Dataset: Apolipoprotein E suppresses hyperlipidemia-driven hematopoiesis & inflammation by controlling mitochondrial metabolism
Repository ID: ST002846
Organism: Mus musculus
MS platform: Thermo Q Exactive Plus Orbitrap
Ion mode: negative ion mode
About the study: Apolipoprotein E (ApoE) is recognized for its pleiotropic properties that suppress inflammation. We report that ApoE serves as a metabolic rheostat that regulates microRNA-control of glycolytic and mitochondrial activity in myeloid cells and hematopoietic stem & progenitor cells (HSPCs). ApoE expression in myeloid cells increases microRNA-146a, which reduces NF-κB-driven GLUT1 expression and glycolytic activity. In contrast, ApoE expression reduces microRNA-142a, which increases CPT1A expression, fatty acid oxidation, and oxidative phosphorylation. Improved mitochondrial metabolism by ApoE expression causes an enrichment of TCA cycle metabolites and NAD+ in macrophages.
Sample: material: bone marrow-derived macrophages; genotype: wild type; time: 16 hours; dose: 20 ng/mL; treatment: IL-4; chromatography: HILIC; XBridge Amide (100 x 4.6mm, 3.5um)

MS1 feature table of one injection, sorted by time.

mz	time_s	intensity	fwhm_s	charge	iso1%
177.961	412	5.9e4	10	-	-
144.870	414	4.7e5	28	-	-
112.896	414	2.2e5	37	-	-
168.914	414	1.6e5	26	-	-
170.912	414	1.0e5	21	-	-
286.969	414	7.6e4	33	-	-
285.972	414	6.1e4	23	-	-
266.998	414	4.7e4	14	-	-
173.005	416	3.8e5	26	-	-
175.002	416	1.2e5	28	-	-
133.887	416	6.9e4	17	-	-
193.014	418	1.5e5	17	-	-
195.011	418	5.1e4	14	-	-
133.052	419	8.7e4	35	-	-
258.143	419	8.1e4	36	-	-
114.031	419	5.2e4	12	-	-
70.946	423	1.0e6	10	-	-
185.023	423	5.5e4	19	-	-
139.985	426	9.2e4	23	-	-
72.943	432	1.3e6	14	-	-
96.987	432	1.3e6	25	1	2
115.040	432	6.3e5	30	1	5
157.028	433	1.2e5	18	-	-
252.942	439	4.9e5	48	-	-
251.946	439	1.4e5	36	-	-
151.026	439	1.0e5	19	-	-
253.942	439	9.9e4	36	-	-
203.083	439	9.6e4	14	-	-
329.923	439	5.5e4	31	-	-
239.060	440	1.3e5	16	-	-
164.072	444	8.0e5	16	1	10
254.939	444	1.9e5	47	-	-
197.958	446	1.4e5	35	-	-
199.954	446	7.1e4	31	-	-
140.976	447	1.2e6	35	-	-
198.955	447	5.9e5	33	-	-
200.049	447	2.1e5	15	-	-
357.062	447	8.4e4	10	-	-
202.046	447	7.1e4	15	-	-
496.328	447	4.7e4	40	-	-
